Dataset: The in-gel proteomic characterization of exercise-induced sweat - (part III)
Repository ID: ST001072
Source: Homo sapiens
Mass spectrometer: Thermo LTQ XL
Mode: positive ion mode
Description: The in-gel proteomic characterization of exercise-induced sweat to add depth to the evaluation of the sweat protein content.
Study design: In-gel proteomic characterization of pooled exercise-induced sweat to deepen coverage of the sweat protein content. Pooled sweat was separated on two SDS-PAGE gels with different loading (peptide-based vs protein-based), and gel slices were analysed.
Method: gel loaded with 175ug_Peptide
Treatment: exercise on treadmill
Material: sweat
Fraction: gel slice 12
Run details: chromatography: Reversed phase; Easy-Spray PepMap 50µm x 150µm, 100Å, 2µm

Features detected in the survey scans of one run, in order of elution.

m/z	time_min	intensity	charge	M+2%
1017.585	36.87	1.9e4	-	-
550.273	36.87	1.1e4	-	-
813.495	36.87	8.5e3	-	-
961.967	37.35	1.4e5	2	-
963.471	37.35	3.2e4	-	-
375.203	37.35	2.3e4	-	-
389.182	37.35	1.7e4	-	-
393.298	37.35	7.1e3	-	-
1006.993	37.51	2.4e4	-	-
458.188	37.67	9.8e4	-	-
994.512	37.67	6.6e4	1	-
465.282	37.67	6.5e4	-	-
1108.555	37.67	6.5e4	1	-
1209.603	37.67	5.0e4	-	-
676.378	37.67	4.8e4	-	-
823.447	37.67	4.8e4	1	-
437.287	37.67	3.5e4	-	-
937.490	37.67	3.1e4	-	-
359.172	37.67	1.6e4	-	-
605.304	37.67	1.5e4	-	-
352.198	37.67	1.3e4	-	-
1080.558	37.67	1.1e4	1	-
1092.532	37.67	8.2e3	-	-
977.980	37.82	7.0e3	-	-
366.140	37.98	1.3e4	-	-
657.236	37.98	9.2e3	-	-
1204.249	38.29	6.3e3	-	-
1570.817	38.61	8.3e3	-	-
422.980	38.61	7.2e3	-	-
763.482	38.90	1.4e4	-	-
626.424	38.90	1.4e4	-	-
1109.538	39.06	1.3e4	1	-
1210.584	39.06	8.1e3	1	-
410.020	39.06	7.3e3	-	-
1126.505	39.21	1.9e4	-	-
721.338	39.21	1.6e4	1	-
1039.473	39.21	1.2e4	-	-
664.317	39.21	7.1e3	-	-
982.450	39.21	6.5e3	-	-
1104.060	39.36	7.9e4	2	-
551.257	39.36	2.1e4	-	-
879.441	39.36	1.9e4	-	-
666.285	39.36	9.0e3	-	-
1017.044	39.68	7.4e3	-	-
376.162	39.68	6.6e3	-	-
1100.082	40.16	3.0e4	2	-
1154.539	40.16	2.3e4	-	-
1168.053	40.16	2.0e4	2	-
1159.608	40.46	2.9e4	-	-
1570.619	40.46	7.1e3	-	-
1008.545	40.62	1.1e5	2	-
1045.565	40.62	9.9e4	1	11
1108.555	40.62	9.6e4	1	18
1209.603	40.62	8.4e4	1	17
994.512	40.62	6.7e4	1	23
932.480	40.62	6.3e4	1	-
758.416	40.62	6.0e4	1	-
465.282	40.62	5.8e4	1	-
1201.691	40.62	5.8e4	1	22
458.188	40.62	5.7e4	-	-
1001.537	40.62	4.6e4	2	-
823.447	40.62	4.5e4	1	9
779.954	40.62	4.4e4	2	-
1065.588	40.62	4.2e4	1	-
676.378	40.62	4.0e4	1	-
1187.676	40.62	3.7e4	1	-
937.490	40.62	3.7e4	1	-
845.448	40.62	3.3e4	1	-
437.287	40.62	2.8e4	1	-
951.532	40.62	2.6e4	-	-
772.945	40.62	2.6e4	2	-
1314.776	40.62	2.5e4	1	-
1191.593	40.62	2.3e4	-	-
1058.079	40.62	2.3e4	2	-
605.305	40.62	2.2e4	-	-
795.452	40.62	2.1e4	1	-
1300.760	40.62	2.1e4	1	-
590.326	40.62	2.1e4	1	-
1427.860	40.62	2.0e4	-	-
1108.921	40.62	1.7e4	3	-
836.997	40.62	1.6e4	-	-
944.023	40.62	1.6e4	2	-
714.433	40.62	1.6e4	2	-
661.363	40.62	1.3e4	-	-
1544.885	40.62	1.2e4	1	-
359.171	40.62	1.2e4	-	-
627.426	40.62	1.2e4	-	-
1091.529	40.62	1.2e4	1	-
489.278	40.62	1.1e4	-	-
1413.844	40.62	1.1e4	1	-
376.194	40.62	1.1e4	-	-
1080.559	40.62	1.1e4	1	-
1109.104	40.62	1.1e4	-	-
1010.547	40.62	1.1e4	-	-
589.229	40.62	1.0e4	-	-
887.002	40.62	1.0e4	2	-
447.272	40.62	1.0e4	-	-
352.198	40.62	9.9e3	-	-
648.383	40.62	8.2e3	-	-
829.488	40.62	8.0e3	2	-
881.428	40.62	7.9e3	-	-
745.326	40.62	7.5e3	-	-
383.302	40.62	7.4e3	-	-
605.806	40.62	7.3e3	-	-
571.272	40.62	6.9e3	-	-
473.214	40.62	6.5e3	-	-
1011.537	40.62	6.5e3	-	-
966.517	40.62	6.2e3	-	-
1172.574	40.77	1.4e4	3	-
1177.583	40.77	8.1e3	-	-
1202.649	41.24	8.4e3	-	-
1116.113	41.40	1.8e4	-	-
1345.582	41.56	2.6e4	-	-
1570.816	41.56	7.4e3	-	-
1192.574	41.89	7.4e3	1	-
1486.771	42.05	2.2e4	-	-
1109.538	42.05	1.6e4	1	-
1210.583	42.05	1.2e4	-	-
413.167	42.21	4.4e4	-	-
526.251	42.21	2.8e4	-	-
515.283	42.21	2.0e4	-	-
559.236	42.21	1.7e4	-	-
498.256	42.21	9.0e3	-	-
1446.200	42.21	7.7e3	-	-
383.229	42.21	6.5e3	-	-
997.594	43.16	1.7e4	1	-
1279.410	43.30	8.1e3	-	-
1365.032	43.61	5.9e4	-	-
1174.566	43.61	1.9e4	1	-
833.395	43.61	1.2e4	-	-
401.240	43.94	6.4e3	-	-
1121.528	44.10	5.1e4	1	-
1470.775	44.10	4.5e4	1	22
1234.612	44.10	1.6e4	1	-
1444.698	44.10	1.5e4	2	-
1418.624	44.10	1.1e4	1	-
736.392	44.10	9.3e3	-	-
1064.506	44.10	9.3e3	-	-
989.521	44.10	7.8e3	-	-
871.432	44.89	3.1e4	-	-
383.266	44.89	2.7e4	-	-
496.349	44.89	1.2e4	-	-
1128.922	44.89	6.6e3	-	-
1116.183	45.04	3.1e5	-	-
1115.982	45.04	2.6e5	-	-
1116.382	45.04	2.4e5	-	-
1115.781	45.04	1.8e5	1	-
1116.583	45.04	1.5e5	-	-
1016.542	45.04	7.4e4	2	-
787.951	45.04	4.7e4	2	-
1114.586	45.04	4.4e4	2	-
1146.846	45.04	4.3e4	2	-
1394.726	45.04	3.2e4	-	-
1114.336	45.04	3.1e4	2	-
1147.598	45.04	3.0e4	-	-
930.153	45.04	2.6e4	-	-
959.029	45.04	2.0e4	2	-
844.493	45.04	2.0e4	2	-
902.006	45.04	2.0e4	-	-
755.952	45.04	1.6e4	-	-
1073.085	45.04	1.6e4	2	-
1148.099	45.04	1.4e4	-	-
1111.565	45.04	1.1e4	-	-
1074.588	45.04	8.5e3	-	-
1394.474	45.19	1.2e4	2	-
1039.560	45.19	1.2e4	-	-
441.992	45.19	1.2e4	-	-
1130.831	45.35	7.2e3	-	-
1127.831	45.35	7.1e3	-	-
1131.080	45.35	6.7e3	-	-
1112.983	45.67	2.4e6	1	-
1112.783	45.67	2.1e6	1	-
1113.184	45.67	1.9e6	-	-
878.437	45.67	1.6e6	1	9
1113.384	45.67	1.5e6	-	-
1112.583	45.67	1.2e6	1	-
779.368	45.67	1.1e6	1	6
991.521	45.67	5.2e5	1	12
779.953	45.67	4.4e5	2	-
1110.586	45.67	4.4e5	2	-
1008.544	45.67	4.2e5	2	-
1112.382	45.67	4.1e5	-	-
1143.097	45.67	4.0e5	2	-
551.257	45.67	3.7e5	1	-
1110.838	45.67	3.6e5	2	-
1142.847	45.67	3.4e5	2	-
1045.564	45.67	3.0e5	1	15
1201.691	45.67	2.9e5	1	24
664.341	45.67	2.7e5	1	-
932.480	45.67	2.6e5	1	12
1120.564	45.67	2.5e5	1	13
758.416	45.67	1.9e5	1	-
836.495	45.67	1.9e5	2	-
437.214	45.67	1.9e5	1	-
1177.586	45.67	1.8e5	1	11
1068.323	45.67	1.7e5	-	-
1138.843	45.67	1.7e5	-	-
951.030	45.67	1.6e5	2	-
927.487	45.67	1.5e5	3	-
1096.583	45.67	1.5e5	1	-
